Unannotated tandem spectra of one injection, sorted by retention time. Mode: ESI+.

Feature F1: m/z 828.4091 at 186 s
# m/z | int
488.199 | 100
828.418 | 37
489.205 | 30
587.275 | 21
341.148 | 16
490.207 | 16
131.113 | 13
342.150 | 12
217.007 | 12
187.104 | 11
414.269 | 11
447.659 | 11
214.161 | 11
242.150 | 10
87.097 | 10
215.116 | 10
652.028 | 10
553.332 | 9
258.112 | 9
341.213 | 9
518.077 | 9
682.372 | 9
276.127 | 9
447.155 | 8
471.163 | 8
410.241 | 8
278.182 | 8
302.053 | 8

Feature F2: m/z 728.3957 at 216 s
# m/z | int
371.190 | 100
728.388 | 25
183.155 | 22
245.126 | 18
486.780 | 17
558.864 | 16
558.084 | 16
423.766 | 15
274.140 | 15
526.964 | 14
338.235 | 14
595.191 | 14
340.187 | 13
372.217 | 13
341.221 | 13
595.133 | 13
584.953 | 13
673.366 | 13
217.124 | 12
246.128 | 11
391.321 | 11
711.435 | 11
218.136 | 11
460.958 | 11
535.100 | 11
455.258 | 11
530.488 | 11
136.075 | 10

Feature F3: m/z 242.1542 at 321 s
# m/z | int
184.074 | 100
159.067 | 41
172.073 | 32
185.079 | 29
168.079 | 29
242.155 | 21
198.089 | 13
186.088 | 11
158.058 | 10
183.066 | 8
184.116 | 8
198.111 | 8
109.065 | 6
145.056 | 6
154.939 | 6
173.080 | 6
182.092 | 6
146.930 | 5
93.064 | 5
129.071 | 5
187.085 | 5
166.073 | 4
130.063 | 4
160.079 | 4
133.073 | 4
169.079 | 4
170.079 | 4
123.104 | 4

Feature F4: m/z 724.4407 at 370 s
# m/z | int
437.195 | 100
438.197 | 38
439.197 | 25
309.164 | 10
278.136 | 9
430.908 | 9
407.244 | 9
437.145 | 9
439.259 | 9
140.065 | 8
302.040 | 8
156.945 | 8
449.251 | 8
498.836 | 8
111.115 | 8
383.165 | 8
440.885 | 8
604.808 | 8
383.041 | 7
435.837 | 7
437.536 | 7
454.169 | 7
366.202 | 7
385.215 | 7
465.093 | 7
669.277 | 7
510.028 | 7
559.917 | 7

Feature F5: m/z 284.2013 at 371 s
# m/z | int
172.074 | 100
159.066 | 58
284.200 | 58
186.054 | 49
184.076 | 40
198.091 | 31
175.063 | 30
186.089 | 24
199.102 | 17
160.072 | 16
146.061 | 16
199.035 | 16
210.098 | 16
145.054 | 15
121.103 | 14
144.043 | 14
227.128 | 14
132.043 | 14
210.068 | 14
189.166 | 14
152.129 | 14
183.066 | 14
147.066 | 13
196.072 | 13
212.105 | 13
200.067 | 13
268.277 | 13
130.064 | 13

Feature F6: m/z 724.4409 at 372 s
# m/z | int
437.195 | 100
438.194 | 47
439.197 | 25
453.164 | 25
299.671 | 15
379.087 | 14
293.172 | 14
340.942 | 14
453.216 | 13
455.160 | 13
471.172 | 13
466.824 | 13
364.405 | 12
685.261 | 12
301.184 | 12
321.236 | 12
381.230 | 12
224.160 | 11
350.824 | 11
323.141 | 11
497.292 | 11
243.110 | 11
356.960 | 11
442.907 | 10
438.016 | 10
573.731 | 10
446.911 | 10
544.744 | 9

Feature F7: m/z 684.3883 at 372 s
# m/z | int
270.185 | 100
272.200 | 36
271.188 | 36
437.195 | 20
416.214 | 10
170.187 | 7
271.231 | 7
321.214 | 7
439.942 | 7
219.100 | 6
301.184 | 6
534.875 | 6
89.024 | 6
246.868 | 5
327.199 | 5
352.091 | 5
329.176 | 5
396.980 | 5
438.198 | 5
374.168 | 5
453.165 | 5
272.165 | 5
135.950 | 5
583.749 | 5
484.984 | 5
316.883 | 5
413.146 | 4
621.256 | 4

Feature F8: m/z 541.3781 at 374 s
# m/z | int
272.201 | 100
270.186 | 68
271.189 | 31
273.204 | 21
271.137 | 5
293.796 | 4
185.079 | 4
300.164 | 4
235.133 | 4
327.199 | 4
117.950 | 4
184.069 | 4
241.115 | 4
423.198 | 4
437.216 | 4
272.276 | 4
307.202 | 4
241.081 | 3
142.950 | 3
235.170 | 3
308.870 | 3
146.107 | 3
314.876 | 3

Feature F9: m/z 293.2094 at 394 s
# m/z | int
159.067 | 100
184.076 | 51
183.065 | 45
172.076 | 39
196.077 | 26
210.094 | 25
185.082 | 21
168.078 | 21
130.091 | 18
121.067 | 17
237.112 | 15
209.087 | 15
166.063 | 14
212.107 | 14
229.131 | 14
224.108 | 13
145.094 | 13
107.051 | 12
250.073 | 12
151.069 | 12
187.096 | 12
234.080 | 12
252.152 | 12
93.068 | 12
231.124 | 12
98.060 | 11
167.072 | 11
226.130 | 11

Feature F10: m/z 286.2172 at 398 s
# m/z | int
159.067 | 100
286.217 | 88
172.075 | 49
175.062 | 40
184.074 | 36
160.071 | 30
284.206 | 30
186.055 | 24
146.057 | 18
130.063 | 16
185.083 | 14
145.051 | 14
147.069 | 13
173.084 | 12
162.056 | 11
168.081 | 11
186.089 | 10
107.085 | 10
183.069 | 10
171.115 | 9
176.068 | 8
156.995 | 8
128.060 | 8
174.058 | 7
198.091 | 7
104.052 | 7
160.091 | 7
200.069 | 7

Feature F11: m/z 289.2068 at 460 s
# m/z | int
175.063 | 100
147.066 | 17
174.074 | 14
148.083 | 14
178.017 | 14
187.053 | 13
124.078 | 13
212.968 | 13
118.905 | 12
162.055 | 12
129.059 | 11
143.040 | 11
187.110 | 11
100.885 | 11
133.096 | 11
197.097 | 11
203.159 | 11
159.114 | 11
105.074 | 10
146.049 | 10
166.105 | 10
231.114 | 10
142.950 | 10
174.053 | 10
248.116 | 10
95.079 | 10
146.085 | 10
157.045 | 10

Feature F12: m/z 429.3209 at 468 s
# m/z | int
429.321 | 100
324.328 | 28
325.329 | 19
269.104 | 17
269.186 | 16
304.276 | 14
129.097 | 14
149.026 | 14
307.994 | 14
391.333 | 13
179.172 | 13
137.098 | 13
106.102 | 12
132.098 | 12
331.203 | 12
158.105 | 12
184.072 | 12
310.304 | 12
151.072 | 12
197.049 | 12
133.101 | 12
290.311 | 12
95.083 | 11
293.118 | 11
176.157 | 11
257.139 | 11
391.188 | 10
284.286 | 10

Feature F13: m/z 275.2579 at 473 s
# m/z | int
175.062 | 100
147.065 | 34
202.088 | 24
189.070 | 24
188.071 | 21
132.080 | 16
178.049 | 14
160.068 | 14
146.066 | 13
125.057 | 13
132.043 | 13
215.128 | 13
131.051 | 12
105.066 | 12
217.145 | 12
108.042 | 12
148.071 | 12
191.109 | 12
216.101 | 12
248.921 | 12
174.052 | 12
199.147 | 12
255.179 | 12
149.021 | 11
178.125 | 11
192.058 | 11
118.062 | 11
133.050 | 11

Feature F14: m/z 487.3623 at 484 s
# m/z | int
487.362 | 100
151.071 | 23
120.987 | 17
485.304 | 16
347.255 | 16
139.111 | 15
175.106 | 13
204.121 | 13
233.114 | 12
150.074 | 12
209.132 | 12
171.115 | 12
261.145 | 12
164.928 | 11
331.318 | 11
135.083 | 11
213.124 | 11
304.137 | 11
176.939 | 10
308.231 | 10
485.265 | 10
207.064 | 10
283.034 | 10
218.115 | 10
249.087 | 10
258.157 | 10
468.260 | 10
213.165 | 9

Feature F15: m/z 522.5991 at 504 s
# m/z | int
522.597 | 100
184.071 | 21
264.264 | 18
181.157 | 17
188.065 | 13
299.826 | 13
195.034 | 12
162.000 | 11
281.174 | 11
251.150 | 11
152.028 | 11
167.077 | 11
442.272 | 11
235.112 | 11
303.254 | 10
233.059 | 10
361.168 | 10
475.202 | 10
163.146 | 10
307.223 | 10
408.179 | 10
133.082 | 9
282.268 | 9
189.092 | 9
351.260 | 9
473.293 | 9
124.859 | 9
351.185 | 9

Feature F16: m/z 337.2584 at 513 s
# m/z | int
224.127 | 100
152.104 | 23
225.135 | 23
195.089 | 17
337.256 | 15
293.217 | 14
172.086 | 13
186.105 | 12
154.061 | 12
91.050 | 12
140.077 | 12
105.071 | 12
111.079 | 12
135.114 | 11
182.116 | 11
96.045 | 11
151.072 | 11
95.083 | 10
293.125 | 10
136.113 | 10
92.052 | 10
196.092 | 10
110.093 | 9
153.028 | 9
163.106 | 9
199.024 | 9
292.234 | 9
183.175 | 9

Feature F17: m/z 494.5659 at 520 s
# m/z | int
494.567 | 100
430.322 | 9
270.317 | 6
479.410 | 6
365.806 | 6
184.071 | 5
105.028 | 5
228.112 | 5
251.046 | 5
272.296 | 5
365.339 | 5
463.510 | 5
89.058 | 5
124.933 | 5
490.018 | 5
252.203 | 5
264.219 | 5
149.082 | 5
177.112 | 5
205.042 | 5
329.179 | 5
167.067 | 5
267.076 | 5
435.293 | 5
226.156 | 5
337.907 | 5
357.065 | 5
181.082 | 5

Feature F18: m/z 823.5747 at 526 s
# m/z | int
823.577 | 100
184.072 | 22
99.118 | 18
483.423 | 18
434.916 | 18
261.030 | 17
409.290 | 16
320.079 | 15
464.298 | 14
523.626 | 14
227.206 | 14
640.591 | 14
287.169 | 13
490.745 | 13
287.193 | 13
423.264 | 13
142.962 | 13
264.268 | 13
386.769 | 13
484.398 | 13
505.120 | 13
819.741 | 13
471.159 | 12
635.442 | 12
435.273 | 12
303.216 | 12
373.227 | 12
393.270 | 12

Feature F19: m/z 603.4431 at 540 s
# m/z | int
603.444 | 100
543.362 | 18
184.074 | 16
285.245 | 14
153.136 | 14
61.899 | 14
601.446 | 13
281.251 | 13
329.212 | 13
305.178 | 12
291.196 | 12
325.178 | 12
87.041 | 12
325.852 | 12
117.085 | 11
333.270 | 11
289.153 | 11
423.255 | 11
289.216 | 11
522.395 | 11
323.252 | 10
225.104 | 10
225.128 | 10
265.141 | 10
289.106 | 10
327.245 | 10
363.247 | 10
391.285 | 10

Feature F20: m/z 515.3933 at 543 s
# m/z | int
515.390 | 100
266.136 | 21
245.194 | 18
404.202 | 17
234.174 | 17
512.503 | 17
167.087 | 16
202.125 | 16
415.322 | 16
331.047 | 15
258.045 | 15
248.084 | 15
513.383 | 15
235.094 | 14
405.233 | 14
223.084 | 14
150.122 | 14
291.266 | 14
377.305 | 14
216.989 | 13
281.108 | 13
233.153 | 13
121.103 | 13
279.158 | 13
369.259 | 13
121.064 | 13
217.148 | 13
325.174 | 12

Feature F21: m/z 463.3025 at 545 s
# m/z | int
463.302 | 100
461.359 | 24
351.181 | 20
461.289 | 17
133.087 | 16
461.324 | 15
95.050 | 12
239.054 | 12
191.136 | 11
135.078 | 11
230.131 | 11
100.076 | 11
251.030 | 11
319.297 | 11
242.171 | 10
377.273 | 10
146.054 | 10
267.160 | 10
460.199 | 10
121.103 | 10
160.081 | 9
307.233 | 9
197.079 | 9
199.060 | 9
396.192 | 9
405.224 | 9
203.145 | 9
124.085 | 8

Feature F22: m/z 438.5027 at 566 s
# m/z | int
438.503 | 100
374.330 | 16
436.331 | 14
163.146 | 14
185.017 | 13
149.096 | 13
226.251 | 13
140.046 | 12
163.037 | 12
348.241 | 12
254.040 | 12
261.110 | 12
217.033 | 12
375.276 | 12
399.249 | 12
278.252 | 12
86.093 | 12
418.293 | 12
335.197 | 11
436.177 | 11
135.113 | 11
399.284 | 11
318.158 | 11
177.163 | 10
284.769 | 10
391.285 | 10
109.117 | 10
249.188 | 9

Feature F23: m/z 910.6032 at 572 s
# m/z | int
162.074 | 100
577.517 | 81
575.507 | 45
339.294 | 30
163.077 | 26
578.525 | 26
576.512 | 24
908.593 | 20
579.526 | 18
740.513 | 18
163.095 | 18
195.101 | 17
167.116 | 17
305.990 | 17
347.919 | 17
547.699 | 17
313.281 | 16
96.045 | 15
162.114 | 15
294.072 | 15
209.141 | 14
740.552 | 14
467.276 | 14
455.284 | 14
515.321 | 14
565.732 | 14
558.531 | 13
597.488 | 13

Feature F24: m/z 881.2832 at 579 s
# m/z | int
471.107 | 100
473.104 | 64
474.103 | 37
472.109 | 21
527.293 | 18
472.237 | 17
471.244 | 16
731.422 | 16
605.548 | 15
164.008 | 13
581.239 | 13
475.099 | 13
582.258 | 13
543.498 | 13
637.294 | 12
451.116 | 12
415.182 | 11
749.427 | 11
549.342 | 11
583.371 | 11
800.478 | 11
172.109 | 10
601.294 | 10
323.128 | 10
425.143 | 10
529.307 | 10
395.228 | 10
637.980 | 10

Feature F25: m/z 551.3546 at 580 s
# m/z | int
551.355 | 100
549.336 | 81
225.075 | 39
139.072 | 33
185.080 | 29
167.073 | 22
379.214 | 21
489.328 | 20
145.173 | 18
173.091 | 18
389.274 | 17
253.097 | 17
327.105 | 16
137.060 | 16
184.895 | 16
377.203 | 15
143.081 | 15
321.140 | 15
373.227 | 14
270.315 | 14
160.081 | 14
185.130 | 14
282.335 | 14
406.410 | 13
492.338 | 13
237.970 | 13
205.050 | 13
447.168 | 13

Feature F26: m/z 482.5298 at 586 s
# m/z | int
482.534 | 100
480.553 | 44
254.287 | 17
480.656 | 11
135.116 | 11
177.142 | 10
189.002 | 10
225.090 | 10
208.125 | 10
151.074 | 10
256.263 | 10
209.158 | 10
286.159 | 9
323.273 | 9
105.066 | 9
130.057 | 9
142.938 | 9
210.019 | 9
265.212 | 9
279.261 | 9
283.291 | 9
286.308 | 9
466.512 | 9
265.263 | 8
101.067 | 8
149.099 | 8
366.400 | 8
463.476 | 8

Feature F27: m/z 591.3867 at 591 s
# m/z | int
591.386 | 100
479.262 | 21
461.247 | 8
125.072 | 7
480.265 | 5
113.138 | 5
325.152 | 5
480.354 | 5
499.383 | 5
349.124 | 5
95.084 | 5
124.083 | 5
142.128 | 5
339.285 | 5
469.404 | 5
261.074 | 5
542.430 | 4
238.123 | 4
461.086 | 4
120.079 | 4
349.191 | 4
462.248 | 4
140.079 | 4
209.123 | 4
165.127 | 4
194.057 | 4
268.230 | 4
442.375 | 4

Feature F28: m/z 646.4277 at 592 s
# m/z | int
223.094 | 100
644.410 | 88
646.431 | 65
320.148 | 39
586.405 | 28
278.139 | 27
283.116 | 23
532.277 | 21
584.394 | 20
224.095 | 19
280.155 | 15
264.271 | 14
478.319 | 13
644.499 | 13
274.152 | 12
228.096 | 12
237.112 | 12
260.156 | 12
565.371 | 12
218.132 | 12
223.128 | 11
234.150 | 11
585.394 | 11
187.114 | 11
301.145 | 11
149.074 | 11
177.092 | 11
312.193 | 11

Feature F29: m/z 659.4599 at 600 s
# m/z | int
659.459 | 100
599.442 | 24
269.146 | 21
101.068 | 17
547.330 | 14
577.460 | 14
436.217 | 13
381.271 | 13
260.160 | 12
353.203 | 12
223.144 | 12
349.243 | 11
333.138 | 10
265.178 | 10
291.226 | 9
319.119 | 9
600.448 | 9
222.197 | 9
191.175 | 8
343.151 | 8
135.071 | 8
443.327 | 8
79.051 | 8
267.120 | 8
354.328 | 8
617.613 | 8
169.100 | 8
224.273 | 8

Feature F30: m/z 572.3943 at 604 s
# m/z | int
572.390 | 100
400.246 | 32
266.136 | 30
248.126 | 24
460.263 | 19
512.372 | 18
202.122 | 14
174.125 | 11
211.098 | 10
348.147 | 10
175.109 | 9
461.276 | 8
401.250 | 8
513.372 | 8
230.117 | 8
267.146 | 8
221.122 | 6
220.135 | 6
569.445 | 6
317.176 | 6
288.127 | 6
169.115 | 5
179.158 | 5
289.117 | 5
392.278 | 5
266.005 | 5
413.267 | 5
462.270 | 5

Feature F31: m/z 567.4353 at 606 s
# m/z | int
248.128 | 100
266.139 | 45
202.122 | 45
425.395 | 22
267.143 | 19
220.135 | 15
230.119 | 13
174.128 | 11
147.119 | 10
249.134 | 10
264.267 | 9
427.407 | 9
81.066 | 9
221.130 | 8
281.291 | 7
203.128 | 7
246.090 | 7
175.133 | 6
208.119 | 6
248.056 | 6
109.069 | 6
204.120 | 6
285.310 | 6
91.052 | 6
322.180 | 6
383.161 | 6
205.070 | 6
235.136 | 6

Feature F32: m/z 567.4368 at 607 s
# m/z | int
248.128 | 100
266.138 | 55
202.122 | 29
267.144 | 21
230.118 | 18
220.136 | 16
175.113 | 14
249.132 | 9
425.404 | 9
221.133 | 8
426.402 | 7
348.137 | 5
177.125 | 5
564.380 | 5
244.942 | 5
133.066 | 5
268.159 | 5
282.271 | 5
122.067 | 4
311.309 | 4
262.251 | 4
193.137 | 4
124.090 | 4
174.092 | 4
348.760 | 4
81.074 | 4
326.326 | 4
93.075 | 4

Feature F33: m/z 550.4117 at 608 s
# m/z | int
248.128 | 100
202.122 | 33
220.130 | 26
266.138 | 23
230.118 | 19
355.255 | 15
225.125 | 14
174.123 | 13
175.109 | 12
338.251 | 11
193.123 | 11
508.542 | 9
457.241 | 9
282.314 | 9
191.117 | 8
86.094 | 8
121.070 | 8
202.157 | 8
346.951 | 8
190.099 | 8
238.147 | 8
137.056 | 7
148.137 | 7
174.141 | 7
264.271 | 7
335.139 | 7
467.386 | 7
153.828 | 7

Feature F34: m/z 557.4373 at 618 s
# m/z | int
557.438 | 100
555.437 | 26
513.440 | 19
247.208 | 18
389.176 | 16
215.128 | 15
316.186 | 15
495.480 | 15
427.395 | 15
260.166 | 15
155.060 | 15
109.098 | 14
165.109 | 14
273.146 | 14
301.135 | 14
334.273 | 14
433.366 | 14
141.126 | 13
455.435 | 13
225.042 | 13
284.275 | 13
190.112 | 13
193.189 | 13
213.234 | 13
215.960 | 13
230.088 | 13
307.177 | 13
511.289 | 12

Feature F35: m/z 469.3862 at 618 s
# m/z | int
469.385 | 100
116.052 | 30
101.070 | 19
466.537 | 19
245.190 | 15
172.115 | 15
93.069 | 13
451.921 | 12
205.201 | 12
467.537 | 12
77.927 | 11
272.259 | 11
86.105 | 11
155.105 | 11
266.258 | 11
309.222 | 11
95.082 | 10
135.119 | 10
184.171 | 10
230.257 | 10
189.124 | 10
445.307 | 10
291.276 | 9
428.343 | 9
219.167 | 9
193.153 | 9
227.176 | 9
163.146 | 8

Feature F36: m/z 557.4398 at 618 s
# m/z | int
557.436 | 100
289.223 | 14
490.506 | 14
207.129 | 11
243.218 | 11
511.397 | 11
123.110 | 11
124.085 | 11
200.991 | 11
256.053 | 10
394.342 | 10
95.084 | 10
135.110 | 10
393.214 | 10
515.385 | 10
373.276 | 10
289.112 | 10
460.864 | 10
150.061 | 9
177.086 | 9
206.164 | 9
260.164 | 9
182.081 | 9
364.290 | 9
249.143 | 9
165.160 | 9
254.138 | 9
112.062 | 9

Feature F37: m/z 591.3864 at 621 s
# m/z | int
591.388 | 100
211.060 | 17
193.043 | 15
479.267 | 13
423.193 | 11
101.067 | 11
481.274 | 11
589.352 | 10
335.220 | 9
293.169 | 9
577.517 | 9
531.368 | 8
178.173 | 8
83.081 | 8
431.250 | 8
261.061 | 8
307.108 | 8
514.536 | 8
149.067 | 8
365.297 | 8
246.212 | 8
121.024 | 8
375.057 | 8
151.062 | 8
478.696 | 8
236.235 | 7
346.089 | 7
105.030 | 7

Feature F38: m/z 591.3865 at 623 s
# m/z | int
591.389 | 100
213.078 | 24
479.265 | 21
185.077 | 16
589.440 | 14
211.059 | 13
589.514 | 12
125.077 | 11
264.268 | 11
481.272 | 11
101.068 | 10
139.077 | 10
543.439 | 10
85.061 | 10
236.241 | 9
273.090 | 9
266.102 | 9
588.420 | 9
214.078 | 9
267.124 | 9
331.165 | 9
167.088 | 9
167.066 | 9
209.121 | 9
243.215 | 9
163.105 | 8
143.111 | 8
193.048 | 8

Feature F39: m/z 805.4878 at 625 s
# m/z | int
415.174 | 100
471.235 | 81
527.299 | 77
184.071 | 54
416.180 | 39
472.243 | 32
528.303 | 26
731.421 | 21
185.076 | 19
637.294 | 17
563.233 | 15
582.234 | 15
675.350 | 15
787.481 | 14
398.366 | 14
564.223 | 14
149.059 | 13
676.357 | 11
473.251 | 11
619.289 | 11
803.501 | 11
803.635 | 10
581.231 | 10
170.976 | 10
417.180 | 10
219.177 | 10
447.347 | 10
732.473 | 10

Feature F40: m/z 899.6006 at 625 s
# m/z | int
899.602 | 100
219.171 | 19
220.171 | 5
173.072 | 5
897.582 | 5
255.248 | 5
669.460 | 5
681.438 | 4
621.427 | 4
269.142 | 4
261.177 | 4
461.312 | 4
588.420 | 4
517.244 | 4
94.064 | 4
305.156 | 4
400.217 | 4
871.706 | 4
829.659 | 3
323.108 | 3
446.347 | 3
221.181 | 3
599.490 | 3
639.445 | 3
311.284 | 3
509.268 | 3
886.635 | 3
896.940 | 3

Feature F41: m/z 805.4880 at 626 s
# m/z | int
415.175 | 100
527.299 | 84
471.238 | 73
184.073 | 61
416.177 | 35
581.242 | 33
472.240 | 33
528.310 | 28
563.230 | 27
675.357 | 27
731.418 | 22
676.352 | 20
802.557 | 20
141.085 | 19
619.299 | 17
133.087 | 16
97.097 | 16
620.302 | 15
354.403 | 15
803.669 | 15
163.113 | 14
205.115 | 14
241.114 | 14
481.518 | 14
107.044 | 13
495.555 | 13
638.298 | 13
101.056 | 13

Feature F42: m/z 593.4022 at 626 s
# m/z | int
593.401 | 100
591.388 | 59
213.077 | 35
264.267 | 15
214.089 | 12
533.381 | 12
294.135 | 11
195.064 | 11
149.058 | 10
93.067 | 9
479.267 | 9
340.358 | 8
167.089 | 8
194.046 | 8
309.337 | 8
534.394 | 8
153.160 | 8
211.059 | 7
282.294 | 7
391.229 | 7
151.117 | 7
306.254 | 7
123.128 | 7
480.262 | 7
122.030 | 7
223.137 | 7
309.166 | 7
98.979 | 7

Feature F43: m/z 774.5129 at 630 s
# m/z | int
774.510 | 100
184.074 | 60
772.503 | 24
264.274 | 20
295.124 | 19
195.000 | 18
89.056 | 17
633.573 | 16
199.172 | 15
714.488 | 15
717.434 | 15
156.141 | 15
353.181 | 14
258.284 | 14
258.153 | 14
337.158 | 13
180.088 | 12
203.111 | 12
251.124 | 12
334.152 | 12
758.660 | 12
592.585 | 11
104.105 | 11
255.233 | 11
352.186 | 11
593.548 | 11
124.083 | 11
233.150 | 11

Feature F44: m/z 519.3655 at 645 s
# m/z | int
519.366 | 100
480.514 | 41
407.240 | 20
517.385 | 19
256.264 | 15
471.418 | 13
517.428 | 13
237.060 | 12
135.071 | 11
135.118 | 11
408.248 | 11
457.403 | 11
270.314 | 10
231.211 | 10
256.307 | 10
149.131 | 10
350.284 | 10
472.882 | 10
264.257 | 10
124.083 | 9
456.276 | 9
298.166 | 9
462.389 | 9
69.936 | 9
195.103 | 9
490.365 | 9
230.097 | 9
251.156 | 9

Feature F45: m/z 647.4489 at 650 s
# m/z | int
647.447 | 100
282.278 | 23
535.333 | 20
264.270 | 19
628.490 | 16
339.186 | 16
537.317 | 14
645.488 | 14
269.119 | 13
263.262 | 11
83.087 | 11
253.068 | 11
349.176 | 11
262.250 | 11
183.056 | 10
188.144 | 10
353.173 | 10
645.540 | 10
333.230 | 10
543.472 | 10
119.083 | 10
293.243 | 9
278.175 | 9
124.085 | 9
253.251 | 9
258.153 | 9
618.685 | 9
91.051 | 9

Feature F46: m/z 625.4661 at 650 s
# m/z | int
181.050 | 100
253.071 | 77
235.059 | 55
163.075 | 47
623.370 | 37
191.065 | 32
207.062 | 31
161.058 | 31
340.355 | 30
209.083 | 29
165.117 | 25
109.067 | 24
116.061 | 23
63.006 | 23
117.001 | 22
179.076 | 22
341.246 | 21
557.998 | 21
101.062 | 20
455.163 | 20
126.978 | 20
236.062 | 20
579.491 | 20
261.170 | 20
124.085 | 19
345.128 | 19
160.110 | 19
182.050 | 19

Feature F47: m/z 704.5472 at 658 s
# m/z | int
184.072 | 100
462.280 | 26
701.512 | 25
563.499 | 14
286.142 | 12
434.293 | 11
287.142 | 9
351.170 | 9
564.504 | 9
304.154 | 8
350.162 | 8
205.116 | 8
189.059 | 7
99.078 | 6
89.060 | 6
299.062 | 6
249.263 | 6
393.285 | 6
658.531 | 6
337.216 | 6
695.786 | 6
247.164 | 6
185.074 | 5
276.157 | 5
507.463 | 5
596.340 | 5
135.111 | 5
372.160 | 5

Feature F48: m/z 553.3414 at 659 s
# m/z | int
264.268 | 100
550.625 | 44
551.627 | 31
497.283 | 24
265.270 | 19
252.267 | 18
282.283 | 17
551.299 | 16
278.288 | 12
283.280 | 11
282.315 | 11
498.285 | 11
270.279 | 10
165.094 | 9
133.100 | 8
298.313 | 8
497.372 | 8
133.045 | 8
499.298 | 8
313.347 | 8
95.090 | 8
294.276 | 8
354.334 | 8
135.094 | 8
498.319 | 7
296.359 | 7
340.201 | 7
425.129 | 7

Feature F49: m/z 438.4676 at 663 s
# m/z | int
438.469 | 100
97.027 | 21
326.343 | 21
116.105 | 21
214.219 | 19
214.252 | 18
242.248 | 18
164.155 | 16
133.084 | 15
269.942 | 15
200.203 | 15
88.075 | 15
90.978 | 14
259.096 | 14
143.006 | 14
360.038 | 14
106.065 | 14
249.262 | 13
135.117 | 13
97.060 | 13
119.083 | 13
175.110 | 13
242.279 | 13
83.079 | 13
103.091 | 13
185.092 | 13
244.223 | 13
243.137 | 12

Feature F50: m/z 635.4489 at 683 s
# m/z | int
635.440 | 100
633.431 | 52
524.327 | 26
523.330 | 22
264.265 | 19
633.612 | 18
574.363 | 18
90.983 | 17
101.070 | 17
632.445 | 17
441.297 | 17
331.028 | 16
520.577 | 16
252.265 | 16
521.301 | 16
129.063 | 15
204.146 | 15
469.272 | 15
113.066 | 14
633.357 | 14
282.171 | 14
265.256 | 13
371.251 | 13
130.081 | 13
223.057 | 13
449.330 | 13
279.337 | 13
303.184 | 13

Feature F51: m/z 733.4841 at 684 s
# m/z | int
733.480 | 100
184.072 | 24
591.531 | 21
592.526 | 14
279.084 | 14
673.459 | 14
621.343 | 13
622.434 | 12
297.095 | 12
731.523 | 11
593.528 | 11
730.519 | 10
183.896 | 10
424.224 | 9
288.190 | 9
261.067 | 9
590.520 | 9
357.158 | 9
314.167 | 9
282.281 | 9
399.148 | 9
162.937 | 8
242.932 | 8
247.155 | 8
251.092 | 8
579.366 | 8
101.068 | 8
405.259 | 8

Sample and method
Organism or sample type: Pseudomonas aeruginosa
MS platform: maXis
Study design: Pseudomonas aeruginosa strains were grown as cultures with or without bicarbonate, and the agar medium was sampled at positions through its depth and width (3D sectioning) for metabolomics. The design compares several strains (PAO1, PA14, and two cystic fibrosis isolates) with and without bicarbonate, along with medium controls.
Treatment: bicarbonate
Strain: PA14
Project: Bicarbonate and Pseudomonas 3D
